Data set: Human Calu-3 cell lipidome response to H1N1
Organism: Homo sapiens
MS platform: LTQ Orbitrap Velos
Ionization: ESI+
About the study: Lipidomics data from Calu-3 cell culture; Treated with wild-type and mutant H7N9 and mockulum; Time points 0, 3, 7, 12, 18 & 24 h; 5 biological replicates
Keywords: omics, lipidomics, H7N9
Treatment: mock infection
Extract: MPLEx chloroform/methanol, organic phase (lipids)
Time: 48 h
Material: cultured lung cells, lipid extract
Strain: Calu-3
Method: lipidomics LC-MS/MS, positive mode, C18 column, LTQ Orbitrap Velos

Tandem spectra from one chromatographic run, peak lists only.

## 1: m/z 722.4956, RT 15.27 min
121.063 17
131.069 9
133.084 100
147.079 13
149.094 6
165.089 18
175.094 5
177.110 20
184.071 8
191.104 5
209.114 7
247.203 54
273.218 8
291.228 71

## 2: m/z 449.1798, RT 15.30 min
97.004 9
117.009 100
147.019 37
147.115 4
149.034 12
159.019 9
165.029 20
179.044 7
211.049 5
213.005 7
215.080 4
243.015 25
361.091 4
417.154 3

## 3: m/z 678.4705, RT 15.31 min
121.063 15
131.069 7
133.084 100
147.079 13
149.094 6
165.089 22
175.094 4
177.110 20
191.104 6
193.120 5
209.115 6
247.202 47
273.218 6
291.228 69

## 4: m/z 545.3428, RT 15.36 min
357.348 13
385.184 11
411.259 16
424.163 11
455.382 12
463.227 38
469.244 21
485.283 18
486.331 29
487.474 15
499.259 14
509.340 31
527.331 100
528.365 80

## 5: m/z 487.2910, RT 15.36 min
319.105 20
375.167 100
431.229 14

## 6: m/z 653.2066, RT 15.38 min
338.983 8
465.041 6
521.116 6
531.333 7
541.410 11
555.307 14
592.889 7
595.417 9
597.275 100
617.453 6
632.404 7
635.522 37
636.387 44
644.124 8

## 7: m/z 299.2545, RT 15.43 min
91.053 100
92.057 78
93.060 16
182.102 21
183.106 15
193.099 11
194.102 32
195.105 29
206.102 43
207.105 46
220.117 25
221.120 28
253.191 16
282.140 25

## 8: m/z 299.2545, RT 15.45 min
169.164 6
182.104 17
183.043 14
194.132 5
199.095 20
206.220 7
207.145 8
219.179 13
220.029 81
221.057 100
253.311 8
272.140 6
281.178 37
282.083 9

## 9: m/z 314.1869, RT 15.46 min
91.053 28
92.056 12
105.032 100
106.036 40
107.047 5
193.098 12
194.102 16
208.117 7
209.093 10
210.097 27
218.102 11
219.115 5
255.886 12
296.146 8

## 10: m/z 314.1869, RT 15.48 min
105.117 9
106.104 6
193.173 3
209.075 4
210.188 4
219.090 51
236.248 10
239.203 2
240.172 5
254.047 2
272.151 3
296.194 18
297.134 100
297.964 4

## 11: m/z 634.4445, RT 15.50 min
121.063 20
131.069 7
133.084 100
147.079 14
149.094 4
165.089 25
177.110 22
191.104 5
209.114 10
247.202 45
273.218 7
289.249 3
291.228 72
335.254 4

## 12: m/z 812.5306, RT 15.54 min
207.948 38
486.523 2
531.420 2
605.587 37
627.619 25
645.610 2
714.710 19
725.557 44
751.670 3
794.604 6
795.569 100

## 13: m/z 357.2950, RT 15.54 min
91.053 20
105.032 21
105.068 12
115.037 100
117.069 8
128.952 8
133.063 6
219.113 15
227.922 49
237.917 10
267.965 15
287.003 19
316.854 57
326.847 14

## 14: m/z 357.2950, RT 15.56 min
113.128 6
115.017 24
132.922 18
207.262 5
209.107 4
227.056 14
228.090 7
245.111 100
287.097 4
301.203 7
313.024 6
321.717 6
339.194 39
341.018 24

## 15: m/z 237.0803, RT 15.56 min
116.967 79
134.977 11
152.987 3
195.034 100
237.081 6

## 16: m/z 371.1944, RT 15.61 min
83.043 4
128.981 13
147.012 13
158.967 43
164.974 7
211.121 8
215.044 100
241.096 20
259.136 54
271.215 4
315.096 9
328.940 13
353.128 15
354.970 23

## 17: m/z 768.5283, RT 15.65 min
90.062 14
121.064 11
133.084 100
134.088 24
147.078 16
165.088 11
177.109 17
184.071 26
247.203 37
248.206 29
249.208 15
291.228 32
292.232 35
293.234 16

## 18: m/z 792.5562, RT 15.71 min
271.074 6
438.795 7
478.708 8
565.192 8
605.643 13
606.605 27
607.717 100
636.638 6
641.463 7
705.629 32
707.384 9
732.375 6
774.322 11
775.379 10

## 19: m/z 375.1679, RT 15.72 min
263.044 47
319.105 100
375.168 56

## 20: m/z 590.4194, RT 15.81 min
103.060 23
121.063 30
133.084 100
147.079 18
149.094 7
163.110 6
165.089 36
177.110 20
191.104 5
209.114 13
247.202 55
273.218 5
291.228 81
549.211 12

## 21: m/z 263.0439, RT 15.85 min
81.054 4
95.124 3
123.057 8
132.031 5
135.136 4
143.065 5
163.161 4
175.182 4
183.043 4
189.148 4
221.076 8
235.177 3
245.227 100
245.836 7

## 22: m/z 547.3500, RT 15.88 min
404.334 3
487.304 30
488.358 6
491.209 2
493.175 2
529.331 14
530.466 100
531.312 3

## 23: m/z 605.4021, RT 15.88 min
93.069 14
95.084 100
97.100 52
107.084 13
109.100 75
111.116 25
121.100 42
123.115 30
135.115 36
149.130 14
165.161 10
265.249 28
549.165 16
563.214 20

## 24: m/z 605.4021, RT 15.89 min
247.229 41
249.265 10
265.207 100
267.235 40
321.292 17
529.098 16
531.475 32
544.577 10
545.259 21
546.315 13
547.398 28
549.278 52
562.241 24
570.536 10

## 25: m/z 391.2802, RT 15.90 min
113.123 9
133.140 5
149.013 28
161.035 16
195.053 17
233.290 3
241.225 4
260.984 11
269.261 4
279.124 26
313.271 4
335.032 100
347.330 3
373.323 8

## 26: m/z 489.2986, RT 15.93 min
114.051 3
319.103 10
320.110 23
321.112 23
375.157 23
376.170 61
377.173 100
433.233 6

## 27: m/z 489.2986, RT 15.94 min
376.220 7
377.175 11
431.361 3
432.274 29
433.222 100

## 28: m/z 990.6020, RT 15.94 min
333.808 17
357.684 18
386.348 28
493.355 25
501.777 24
585.611 15
717.241 26
759.826 17
821.809 22
866.794 14
896.888 26
930.088 100
947.233 35
948.713 14

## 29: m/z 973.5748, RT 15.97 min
319.105 11
375.167 100
431.228 38
487.290 5

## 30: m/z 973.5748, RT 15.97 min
263.062 4
319.145 10
375.185 57
431.271 45
487.326 100

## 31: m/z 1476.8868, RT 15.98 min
753.475 19
875.622 39
968.611 49
989.461 34
1154.090 35
1157.813 50
1181.871 21
1270.887 34
1337.684 79
1355.901 20
1376.725 67
1394.666 20
1423.257 24
1464.205 100

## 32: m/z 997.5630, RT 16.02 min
263.029 2
375.151 7
376.151 3
415.185 2
431.222 2
509.272 59
510.275 100
511.103 11
511.279 59
973.476 2

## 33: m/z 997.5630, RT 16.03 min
509.326 47
510.334 100
511.270 53
774.322 4
808.567 2
841.585 4
883.493 3
884.716 5
936.574 3
938.078 3
940.606 9
941.519 19
946.849 2
979.660 3

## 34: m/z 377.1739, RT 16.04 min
263.044 22
264.047 74
265.049 100
319.104 3
320.109 29
321.112 90
377.174 19

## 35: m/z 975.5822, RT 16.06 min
319.105 12
320.109 8
375.168 93
376.171 100
377.174 34
431.228 34
432.232 44
433.235 20
487.291 4
488.294 8
489.295 4

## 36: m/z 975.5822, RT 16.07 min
263.000 5
264.082 3
319.090 9
320.073 8
321.088 2
375.148 52
376.147 52
377.165 22
431.212 32
432.231 47
433.180 20
487.284 58
488.309 100
489.288 58

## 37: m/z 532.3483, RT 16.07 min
319.105 6
375.167 100
431.228 59
487.290 16

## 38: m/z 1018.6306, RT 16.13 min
531.371 84
532.345 100
571.290 4
632.545 3
987.116 4

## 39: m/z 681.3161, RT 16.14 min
195.040 39
240.887 3
266.169 5
438.040 4
493.288 3
507.025 3
534.423 4
589.149 9
639.309 4
647.711 3
650.975 5
663.533 15
664.499 100
672.045 3

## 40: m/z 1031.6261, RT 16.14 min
106.893 7
207.081 5
246.866 8
293.238 8
298.728 7
327.690 6
513.677 7
680.501 6
788.858 6
919.367 41
920.360 14
973.770 7
975.428 100
976.430 44

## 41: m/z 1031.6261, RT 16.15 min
285.163 2
529.325 3
545.177 2
919.467 9
934.392 2
973.409 3
974.529 46
975.470 100
976.505 31
1012.509 3
1013.609 5
1014.512 5
1022.556 2

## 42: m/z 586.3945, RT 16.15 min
431.223 7
440.321 5
481.276 6
487.387 74
488.225 11
525.279 5
526.316 100
527.334 19
528.214 11
542.211 6
544.111 6
545.326 33
568.417 24
569.483 80

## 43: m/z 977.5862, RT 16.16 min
319.106 9
320.109 8
321.109 6
375.167 47
376.171 100
377.174 95
378.176 46
379.178 6
431.224 10
432.233 27
433.235 33
434.238 22
488.299 5
491.277 4

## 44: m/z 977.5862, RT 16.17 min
319.125 12
375.221 41
376.194 58
377.131 57
378.241 36
431.352 26
432.240 44
433.274 52
434.317 35
487.330 25
488.295 76
489.266 92
490.336 100
491.338 48

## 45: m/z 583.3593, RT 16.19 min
97.075 87
163.166 6
212.942 6
217.961 6
255.133 6
298.835 6
375.154 22
428.040 7
431.213 8
473.142 27
511.862 6
525.245 100
543.250 23
574.965 6

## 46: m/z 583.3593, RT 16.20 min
243.081 3
361.260 4
431.462 3
436.298 3
437.437 3
442.268 2
473.209 31
523.029 9
525.297 100
527.153 8
564.595 2
565.435 16
574.543 3
583.362 11

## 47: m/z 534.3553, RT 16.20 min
195.000 5
320.109 4
321.109 2
375.165 19
376.171 76
377.173 94
431.228 6
432.231 46
433.235 100
488.294 7
489.297 43
534.354 6

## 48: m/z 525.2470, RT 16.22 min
140.904 17
220.187 14
321.112 24
353.212 32
381.178 26
390.141 22
422.365 26
442.847 23
455.179 23
468.416 26
469.284 100
481.272 25
490.438 15
508.365 52

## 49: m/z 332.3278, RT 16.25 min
119.084 85
212.235 33
332.327 100

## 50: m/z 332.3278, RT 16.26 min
119.018 44
212.168 100
214.217 5

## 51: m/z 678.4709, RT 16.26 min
121.063 20
131.069 8
133.084 100
147.079 15
149.094 7
163.110 6
165.089 19
177.110 24
191.104 5
209.115 9
247.203 48
273.218 7
291.229 77
335.254 4

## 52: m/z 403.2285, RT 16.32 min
145.116 17
196.934 21
227.143 33
233.204 20
268.278 23
283.200 100
313.319 35
329.177 55
347.181 17
360.836 14
371.194 16
375.280 35
385.129 33
386.035 21

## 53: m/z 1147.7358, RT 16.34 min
217.223 21
380.159 49
401.413 28
754.456 73
780.788 57
787.245 41
843.623 26
982.855 28
1019.367 100
1046.842 26
1061.192 25
1068.902 26
1088.095 49
1108.544 44

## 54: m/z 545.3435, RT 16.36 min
184.062 44
219.972 11
391.346 12
413.357 10
423.711 18
427.135 11
451.290 10
465.857 10
485.229 11
499.503 11
503.290 9
526.539 43
527.396 100
528.451 53

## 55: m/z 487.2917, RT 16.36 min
319.105 19
375.167 100
431.229 15

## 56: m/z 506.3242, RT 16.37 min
108.043 12
129.097 7
155.009 13
181.146 7
245.278 8
311.080 7
319.095 7
376.172 44
377.173 75
431.379 8
432.232 14
433.235 100
488.296 8
489.297 61

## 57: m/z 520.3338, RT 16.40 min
183.994 100
485.417 4
493.157 2
502.332 89
503.322 12
511.941 5

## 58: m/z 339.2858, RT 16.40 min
93.069 5
95.084 20
97.100 14
107.084 6
109.100 14
111.115 6
121.100 14
123.115 6
135.115 15
149.131 8
247.239 4
265.249 6
283.142 18
339.285 100

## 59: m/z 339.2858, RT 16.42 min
81.085 11
97.046 9
109.119 14
121.072 17
123.149 8
135.084 23
151.104 9
163.151 11
165.183 8
177.180 12
247.257 54
265.328 76
283.116 100
321.320 60

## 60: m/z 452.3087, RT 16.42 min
104.106 31
124.998 3
165.029 1
181.023 9
184.071 10
240.096 12
395.096 1
396.101 4
452.307 100

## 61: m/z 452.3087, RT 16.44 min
104.111 49
181.068 49
184.001 14
240.060 52
311.348 13
375.134 8
393.252 12
395.149 9
396.095 96
408.259 8
411.056 10
434.451 43
435.366 100
443.285 17

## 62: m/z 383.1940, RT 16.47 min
163.172 7
171.123 6
215.154 6
227.039 5
239.122 8
263.237 7
271.314 10
293.185 6
297.703 6
309.156 7
320.388 9
351.170 100
365.226 39
366.253 8

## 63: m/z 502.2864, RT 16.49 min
361.273 100
484.339 11
485.381 71

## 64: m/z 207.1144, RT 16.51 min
91.053 100
129.068 60
207.114 70

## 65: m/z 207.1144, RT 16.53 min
91.056 29
129.006 100
165.126 2
189.162 12

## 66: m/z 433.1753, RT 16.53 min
98.983 74
117.009 6
147.019 2
147.115 6
208.950 7
210.947 9
223.049 2
243.016 3
244.018 3
244.995 6
245.019 4
321.025 6
377.086 10
433.179 100

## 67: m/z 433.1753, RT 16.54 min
105.032 9
208.957 8
210.903 9
279.181 4
309.123 12
313.205 4
318.889 16
320.899 100
321.959 6
322.892 71
337.240 8
376.094 5
377.101 32
415.130 44

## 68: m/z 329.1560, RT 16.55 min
98.983 13
133.063 3
187.109 100
199.109 4
209.093 7
213.125 4
227.140 7
268.260 10
269.186 24

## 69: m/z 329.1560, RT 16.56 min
133.030 3
187.092 100
197.158 3
207.012 5
209.104 8
213.020 3
227.187 7
250.976 17
253.047 20
268.276 10
269.161 74
273.149 7
311.269 15
312.318 3

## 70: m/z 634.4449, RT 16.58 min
121.063 23
131.069 7
133.084 100
147.079 14
149.094 9
163.109 6
165.089 27
177.110 24
191.104 4
209.114 11
247.202 44
273.218 6
291.228 76
335.254 6

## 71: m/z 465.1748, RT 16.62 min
331.118 4
377.153 3
387.163 65
409.112 20
433.141 100

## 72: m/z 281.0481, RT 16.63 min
83.099 3
151.132 6
169.059 5
183.052 3
199.110 3
203.881 4
209.118 3
225.130 4
235.283 15
245.231 26
250.264 5
251.262 3
263.189 100
264.281 2

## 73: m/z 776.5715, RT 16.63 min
128.954 6
133.084 100
158.070 6
175.212 5
177.110 21
184.071 73
253.318 6
318.173 7
328.729 6
415.773 6
436.422 5
470.081 6
508.919 6
766.343 6

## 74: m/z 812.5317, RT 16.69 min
207.910 100
454.362 4
528.266 3
605.553 98
627.630 65
645.534 9
714.570 58
724.201 3
725.528 99
732.239 3
755.978 4
763.521 3
795.214 7
795.965 3

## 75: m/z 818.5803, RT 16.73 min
479.465 2
547.368 3
554.276 2
629.531 5
632.731 8
633.602 100
731.573 24
733.301 4
736.375 3
782.656 4
783.914 3
790.645 3
800.522 25
801.323 3

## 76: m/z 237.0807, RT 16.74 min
116.967 100
134.977 11
152.987 3
195.034 80
223.061 3
237.077 41

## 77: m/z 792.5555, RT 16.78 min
184.088 5
403.200 6
605.625 14
606.665 18
607.615 100
610.274 5
674.060 7
694.609 9
705.504 27
740.713 8
749.589 6
774.447 22
775.598 59
777.145 6

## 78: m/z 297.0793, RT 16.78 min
91.053 100
95.084 17
105.069 30
109.100 13
129.068 12
135.115 11
167.083 14
181.099 20
193.099 41
205.098 46
219.114 37
241.059 11
279.228 29
281.048 18

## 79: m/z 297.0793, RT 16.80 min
141.053 4
181.079 6
193.056 6
205.115 7
219.113 57
251.303 4
261.234 3
279.261 56
281.045 100

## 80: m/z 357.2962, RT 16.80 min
91.053 17
105.032 13
105.069 11
115.038 100
117.069 12
219.113 10
227.922 22
267.964 19
285.006 14
287.003 56
316.854 46
326.850 12
328.088 17
329.131 21

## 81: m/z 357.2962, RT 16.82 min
114.973 31
132.981 13
219.088 7
227.156 12
237.103 4
245.113 100
247.300 5
268.916 4
279.325 3
297.119 5
312.209 3
315.137 4
339.150 31
340.843 7

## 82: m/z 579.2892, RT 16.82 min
117.009 82
145.100 9
331.126 34
337.019 25
359.075 12
377.088 17
387.188 69
393.082 19
409.112 16
415.140 15
433.149 100
465.174 91
515.333 13
523.156 56

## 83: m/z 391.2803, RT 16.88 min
113.074 26
148.952 76
166.952 15
261.169 16
279.088 100
313.217 10
335.051 12
373.273 7

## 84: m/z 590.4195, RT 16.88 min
121.063 30
131.069 6
133.084 100
147.079 16
149.094 11
163.110 5
165.089 36
177.110 22
209.114 14
247.202 42
273.217 5
291.228 75
335.254 5
447.253 5

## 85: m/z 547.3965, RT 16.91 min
90.062 13
121.063 75
122.067 22
133.084 100
134.088 24
147.079 22
148.082 9
165.089 42
166.092 22
177.110 13
247.203 43
248.206 61
291.229 32
292.232 49

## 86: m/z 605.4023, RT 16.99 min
95.084 100
97.100 55
109.100 85
111.116 44
121.100 45
123.115 44
135.115 47
137.131 25
149.130 25
151.146 16
165.162 14
247.239 30
265.249 90
267.265 43

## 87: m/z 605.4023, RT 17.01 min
265.284 6
443.814 2
485.265 3
520.084 3
531.433 5
545.417 4
546.418 20
547.399 100
560.991 3
570.419 3
586.741 3
587.479 8
588.460 11

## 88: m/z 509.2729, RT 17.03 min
184.065 4
185.051 3
380.265 2
397.223 2
424.076 4
449.191 4
451.076 3
453.171 20
454.080 3
467.221 4
491.368 21
492.297 3
501.120 2
509.266 100

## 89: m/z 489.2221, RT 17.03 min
105.068 39
106.896 6
111.007 5
122.135 5
232.921 5
296.075 5
309.123 10
320.106 12
321.112 18
325.026 5
376.170 60
377.173 100
433.235 24
446.324 5

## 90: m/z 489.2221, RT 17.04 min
376.458 7
377.308 11
400.382 3
401.016 4
404.015 3
429.193 4
431.263 5
432.234 32
433.241 100
453.370 3
470.497 6
471.341 19
472.360 19
480.888 7

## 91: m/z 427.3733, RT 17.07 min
95.084 6
97.101 2
101.059 50
109.100 5
111.043 100
111.115 2
123.115 3
125.058 7
129.053 56
143.068 4
147.063 5
185.080 2
269.208 5
